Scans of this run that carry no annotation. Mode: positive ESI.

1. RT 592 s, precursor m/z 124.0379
mass/charge: 124.038,116.971,113.964,112.953,115.966,109.943
RA: 100,3,2,2,1,1

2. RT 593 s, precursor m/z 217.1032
mass/charge: 217.105,133.929,204.845,151.944,207.007,174.953,157.991,139.999,135.927,176.948,162.991,153.935,174.902,211.987,176.966,179.208,134.878
RA: 100,44,16,15,13,13,10,10,9,8,8,7,7,7,6,6,5

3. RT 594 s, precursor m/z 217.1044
mass/charge: 217.104,133.931,176.950,192.928,183.133,198.194,192.873,162.954,193.965,176.974,135.925,148.956,173.099,151.939,92.904,181.009,212.991,79.053,175.951
RA: 100,26,12,7,7,7,6,6,6,6,5,5,5,5,4,4,4,4,3

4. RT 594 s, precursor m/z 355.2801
mass/charge: 355.281,162.905,295.281,246.946,331.303,158.928,212.191,353.402,326.898,273.878,115.957,296.865,299.009,353.017,124.998,117.059,163.070,286.254,353.118,353.174,286.914,296.135
RA: 100,16,12,12,10,9,9,8,7,7,6,6,6,6,6,6,5,5,5,5,5,4

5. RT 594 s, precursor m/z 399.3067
mass/charge: 399.307,184.073,379.251,389.250,397.753,371.243,380.263,174.011,185.123,290.860,307.834,372.240,382.252,158.914,242.057,357.102,380.224,311.301,380.739,175.988,346.681,312.941
RA: 100,24,20,18,15,13,13,11,11,10,10,10,10,9,9,9,9,9,9,8,8,8

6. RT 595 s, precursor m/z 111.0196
mass/charge: 88.003,97.009,87.004,109.018,100.013,77.997,99.012,106.014,96.008,93.005,98.018,83.999,87.102,97.998,90.005,78.997,81.950,91.002,99.950,79.995,106.143
RA: 100,85,70,61,55,47,38,32,30,23,23,21,19,16,15,15,12,12,11,11,6

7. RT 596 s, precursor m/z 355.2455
mass/charge: 355.245,216.924,329.127,283.267,331.184,353.136,153.934,86.098,312.178,157.070,333.327,133.977,241.043,288.949,292.837,123.053,295.297,223.065,241.006,313.171,221.048,100.071
RA: 100,9,8,8,8,8,8,8,8,7,7,7,7,7,7,6,6,6,6,5,5,4

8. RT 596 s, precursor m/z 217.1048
mass/charge: 217.102,133.930,174.956,159.006,202.996,176.961,135.926,140.004,159.935,188.857,151.940,151.980,206.030,115.958,122.906,203.845
RA: 100,16,14,11,11,9,9,6,5,5,5,5,4,4,3,3

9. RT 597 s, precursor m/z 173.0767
mass/charge: 173.079,131.927,130.063,126.946,104.068,132.978,145.961,132.005,131.974,90.946,133.929,155.975,125.961,154.966
RA: 100,24,22,13,12,12,11,10,9,9,8,8,6,5

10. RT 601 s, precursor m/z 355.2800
mass/charge: 355.280,331.293,307.763,152.118,184.066,226.095,292.838,99.057,332.825,217.855,217.933,151.072,184.885,217.102,244.081,115.073,229.868,290.970,316.293,332.308,332.854,350.870
RA: 100,12,10,8,8,8,8,8,8,7,7,7,7,7,7,7,7,6,6,6,6,6

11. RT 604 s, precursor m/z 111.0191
mass/charge: 88.004,97.010,100.012,109.018,87.004,96.009,78.999,98.005,91.009,106.014,77.998,99.010,92.999,79.090,98.998,82.997,101.006,88.999,90.005,83.978,101.952,98.964
RA: 100,72,34,29,27,22,20,15,14,11,10,10,8,7,6,6,6,6,5,4,4,4

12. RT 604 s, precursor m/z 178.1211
mass/charge: 178.118,119.050,155.973,176.003,151.119,133.999,135.927,154.935,156.967,126.966,147.989
RA: 100,17,15,15,14,9,9,9,7,6,5

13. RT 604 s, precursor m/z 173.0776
mass/charge: 173.079,133.931,149.936,125.962,130.065,114.083,131.011,149.963,150.963,160.008,117.947,128.103,132.928,131.928
RA: 100,31,23,21,12,11,10,9,9,9,9,9,8,5

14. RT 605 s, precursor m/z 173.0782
mass/charge: 173.078,133.930,131.953,128.986,137.944,154.965,158.072,131.857,153.955,105.969
RA: 100,21,16,15,14,14,14,13,13,7

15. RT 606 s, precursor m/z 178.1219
mass/charge: 178.119,135.924,119.048,91.056,137.920,155.979,161.056,137.960
RA: 100,13,13,9,9,8,7,4

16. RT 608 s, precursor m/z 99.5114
mass/charge: 97.010,96.011,74.939,87.998,78.995,98.008,96.118
RA: 100,88,58,56,42,39,24

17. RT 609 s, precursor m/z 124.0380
mass/charge: 124.038,80.049,113.035,78.034,113.963,115.962,122.020
RA: 100,4,3,3,3,3,2

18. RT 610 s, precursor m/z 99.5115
mass/charge: 97.009,88.005,98.006,89.002,92.949
RA: 100,95,71,47,47

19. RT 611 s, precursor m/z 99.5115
mass/charge: 78.996,88.002,97.007,97.988,87.001,88.996,81.956
RA: 100,99,97,42,35,34,29

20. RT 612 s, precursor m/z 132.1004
mass/charge: 132.099,86.094,88.005,111.019,121.966,92.011,93.001,126.963,98.004,79.997,112.019,110.008,116.995
RA: 100,98,31,25,18,16,16,15,13,12,12,11,8

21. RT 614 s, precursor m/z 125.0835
mass/charge: 115.961,116.969,84.958,98.097,102.953,84.944
RA: 100,58,29,27,24,19

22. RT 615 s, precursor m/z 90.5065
mass/charge: 88.002,79.000,88.022,87.016
RA: 100,17,14,13

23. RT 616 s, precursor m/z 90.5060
mass/charge: 88.004,87.005,79.017,78.999,77.999,89.004,88.028,88.099,87.892
RA: 100,25,20,19,13,12,12,8,7

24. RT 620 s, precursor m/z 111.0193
mass/charge: 88.003,100.012,78.999,111.018,106.011,97.998,109.016,97.006,83.996,88.026,89.004,85.946,96.010,101.014,99.006,88.083,86.940,87.002,88.906
RA: 100,40,31,27,24,24,22,18,16,14,10,9,7,7,7,7,6,6,6

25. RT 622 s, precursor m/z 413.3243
mass/charge: 413.324,371.261,362.256,264.270,391.740,362.765,371.695,210.809,243.931,372.820,307.193,132.985,235.064,367.209,380.269,401.742,411.394,86.093,287.821,392.770,392.254,184.076
RA: 100,11,10,5,5,4,4,4,4,4,4,4,4,4,4,4,4,4,3,3,3,3

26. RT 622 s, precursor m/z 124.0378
mass/charge: 124.038,82.062,80.050,122.026,113.964
RA: 100,3,3,3,2

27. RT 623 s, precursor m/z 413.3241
mass/charge: 413.326,391.748,392.256,163.009,371.768,337.200,362.261,166.058,277.911,321.210,339.135,241.971,326.109,380.270,228.986,374.763,394.241,212.997,380.767,140.995,246.990,254.108
RA: 100,7,7,6,6,6,5,4,4,4,4,4,4,4,3,3,3,3,3,3,3,3

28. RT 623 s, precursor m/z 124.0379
mass/charge: 124.039,115.962,116.972,113.963,78.033,100.943,110.947
RA: 100,7,6,5,4,3,2

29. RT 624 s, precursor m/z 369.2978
mass/charge: 369.293,162.946,123.084,225.118,259.016,220.104,361.374,86.056,309.209,264.270,348.977,180.956,367.272,339.073,338.259,296.173,290.944,211.930
RA: 100,15,11,11,11,10,10,9,8,7,7,6,6,6,6,5,5,4

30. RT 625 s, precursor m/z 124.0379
mass/charge: 124.037,78.038,118.973,113.963
RA: 100,6,4,4

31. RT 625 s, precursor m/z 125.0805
mass/charge: 125.082,115.963,84.954,116.970,115.945,105.941
RA: 100,72,22,21,15,14

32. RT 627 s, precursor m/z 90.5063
mass/charge: 88.004,87.003,77.999,78.998,83.996,88.022,89.001
RA: 100,45,39,30,22,21,12

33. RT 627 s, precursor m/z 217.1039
mass/charge: 217.105,153.936,98.980,133.928,194.966,151.943,176.959,194.986,135.925,159.006,177.959,196.979,130.998,169.949,210.912
RA: 100,21,19,17,15,13,12,11,10,9,8,8,7,6,5

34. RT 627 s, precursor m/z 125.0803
mass/charge: 115.960,84.961,102.954
RA: 100,40,38

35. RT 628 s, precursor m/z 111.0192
mass/charge: 97.009,88.003,100.011,98.008,78.998,87.002,88.999,91.006,82.998,99.012,106.008,104.016,88.024,91.024,101.091,79.016,100.999,106.932,83.998,100.880
RA: 100,98,59,48,48,45,17,17,14,11,9,9,9,8,8,7,7,7,5,3

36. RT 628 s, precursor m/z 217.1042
mass/charge: 217.103,172.998,135.927,131.004,174.957,175.985,83.086,90.976,176.950,190.991,100.992,134.071,194.967,133.931,175.961,96.853,143.932
RA: 100,19,18,14,13,10,9,8,7,7,7,6,6,5,5,3,3

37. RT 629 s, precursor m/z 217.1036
mass/charge: 217.104,135.924,174.951,135.116,151.936,198.112,80.947,115.960,153.936,198.913,191.968,133.931,210.985,134.888,193.975
RA: 100,12,10,9,9,8,7,7,7,7,6,6,5,4,4

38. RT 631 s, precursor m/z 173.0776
mass/charge: 173.078,133.930,130.060,102.945,128.907,90.947,165.968,150.962,156.955,91.905,155.973,154.965,132.925
RA: 100,15,14,10,9,8,8,7,7,7,7,6,5

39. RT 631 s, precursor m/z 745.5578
mass/charge: 603.534,184.072,604.540,601.510,605.546,577.514,745.556,600.511,742.526,339.288,308.296,313.265,111.113,203.176,265.252,578.513,602.505,599.506,480.301,95.084,385.270,121.100
RA: 100,41,32,14,10,10,9,9,8,6,5,4,4,4,4,4,3,3,3,3,3,3

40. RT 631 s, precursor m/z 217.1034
mass/charge: 217.103,135.924,133.928,174.956,80.950,83.022,199.945,174.914,157.975,210.984,178.058,193.006,191.120,118.050
RA: 100,28,26,20,18,11,11,10,9,7,7,7,6,5

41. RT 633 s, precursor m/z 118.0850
mass/charge: 118.085,76.930
RA: 100,10

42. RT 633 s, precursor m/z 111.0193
mass/charge: 78.998,97.009,109.022,89.001,88.004,100.012,93.001,91.020,77.999,83.989,102.949,99.014
RA: 100,96,79,72,67,59,40,37,20,20,19,17

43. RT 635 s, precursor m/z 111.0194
mass/charge: 88.005,97.008,78.998,98.000,100.010,109.015,98.998,79.996,106.010,78.000,83.994,91.008,101.007
RA: 100,83,53,23,18,16,12,11,10,7,7,7,6

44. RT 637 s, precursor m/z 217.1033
mass/charge: 217.104,135.928,192.908,118.966,80.946,151.926,133.927,165.146,138.047
RA: 100,13,11,9,7,6,5,5,4

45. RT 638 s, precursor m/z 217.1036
mass/charge: 217.103,176.954,174.956,133.929,151.943,118.944,77.035,208.995,132.958,190.989,174.928,135.925,194.939,137.963
RA: 100,29,25,9,8,8,8,7,7,7,6,6,5,4

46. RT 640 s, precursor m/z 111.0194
mass/charge: 88.003,97.009,100.010,78.999,109.017,91.006,89.002,83.996,98.941,106.014,78.000,79.995,111.017,79.059,74.935,102.954,79.085
RA: 100,55,25,23,21,11,10,7,7,7,6,6,6,4,4,3,2

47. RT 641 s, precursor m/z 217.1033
mass/charge: 217.103,174.952,191.969,168.200,174.982,176.976,191.137,99.989,135.924,151.933,126.050,133.931,176.949
RA: 100,28,16,12,12,12,9,7,7,7,7,5,5

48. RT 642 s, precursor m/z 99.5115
mass/charge: 88.004,78.997,98.004
RA: 100,65,8

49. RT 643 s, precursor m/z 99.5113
mass/charge: 88.004,79.001,87.004,97.011,97.998,84.002
RA: 100,78,59,31,31,19

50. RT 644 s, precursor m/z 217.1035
mass/charge: 217.103,133.928,174.949,151.938,176.948,214.006,193.995,200.198,204.155,201.078,150.966,148.086,135.923
RA: 100,20,14,13,11,11,10,10,9,7,6,5,4

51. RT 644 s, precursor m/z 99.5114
mass/charge: 89.002,88.005,97.009,83.998,87.003,97.996
RA: 100,68,42,25,23,20

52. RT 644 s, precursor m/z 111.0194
mass/charge: 97.008,88.003,106.016,79.000,100.012,109.021,91.010,98.001,101.011,83.996,77.999,107.009,86.892,88.024,79.997,108.963
RA: 100,61,39,35,33,31,19,17,16,16,11,10,9,8,6,6

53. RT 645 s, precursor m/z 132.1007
mass/charge: 132.102,86.096,111.021,121.967,112.015,88.008,120.024,115.966,102.954,87.096
RA: 100,69,51,18,11,11,9,8,7,5

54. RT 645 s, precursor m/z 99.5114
mass/charge: 88.004,97.011,83.996,98.003,78.997,84.994
RA: 100,83,61,58,31,25

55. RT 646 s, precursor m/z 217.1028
mass/charge: 217.102,151.936,135.927,133.070,133.928,193.965,179.104,176.953,145.988,188.117,192.914
RA: 100,13,11,9,8,8,7,7,7,6,6

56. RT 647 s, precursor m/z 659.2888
mass/charge: 659.287,483.225,582.262,356.113,592.245,177.089,457.026,518.184,163.897,416.122,656.061,498.848,519.266,136.059,417.052,563.510,118.087,366.147,526.196,597.192,301.117,519.950
RA: 100,13,11,10,10,10,10,10,10,10,10,9,9,9,8,8,8,8,8,8,7,6

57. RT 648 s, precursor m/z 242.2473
mass/charge: 242.244,198.187,212.227,230.863,118.944,177.950,84.079,126.053,184.866,190.874
RA: 100,13,13,12,12,12,11,10,8,8

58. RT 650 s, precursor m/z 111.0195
mass/charge: 88.004,100.015,97.008,111.020,87.005,98.000,78.996,99.010,105.990,88.997,93.001,93.980,97.039,106.014,109.018
RA: 100,43,32,29,26,25,19,12,12,11,10,10,10,9,8

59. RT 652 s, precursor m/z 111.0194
mass/charge: 88.004,78.998,97.009,109.018,83.995,79.997,106.015,100.010,92.999,89.000,97.027,98.000,96.015,105.011,98.119,102.955,111.016
RA: 100,66,62,31,19,17,16,16,16,11,8,8,7,5,5,5,5

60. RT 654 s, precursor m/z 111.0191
mass/charge: 88.004,97.009,100.013,78.999,109.019,91.007,97.998,106.016,79.016,83.993,77.999,101.008,89.000,96.968,107.886,98.987
RA: 100,86,66,47,25,19,18,16,11,9,8,8,7,6,5,5

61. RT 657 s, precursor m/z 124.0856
mass/charge: 124.086,83.060,115.963,116.969
RA: 100,3,3,2

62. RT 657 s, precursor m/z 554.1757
mass/charge: 371.101,223.061,355.068,299.057,225.044,281.052,285.009,372.100,224.066,207.030,266.997,226.042,373.094,297.081,356.065,208.033,265.021,286.014,227.037,301.062,268.992,190.996
RA: 100,62,53,35,31,31,30,26,22,21,15,15,14,12,10,10,9,8,8,8,8,6

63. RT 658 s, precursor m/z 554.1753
mass/charge: 371.101,223.063,355.069,225.041,299.059,372.101,266.997,281.047,356.071,373.097,297.080,224.063,207.031,285.009,300.063,208.032,357.070,282.053,227.024,374.098,267.997,283.029
RA: 100,62,42,29,29,18,18,16,15,15,15,15,13,12,8,7,7,6,6,5,5,4

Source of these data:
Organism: Mus musculus
Mass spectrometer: maXis
Health: autism spectrum disorder model
Project: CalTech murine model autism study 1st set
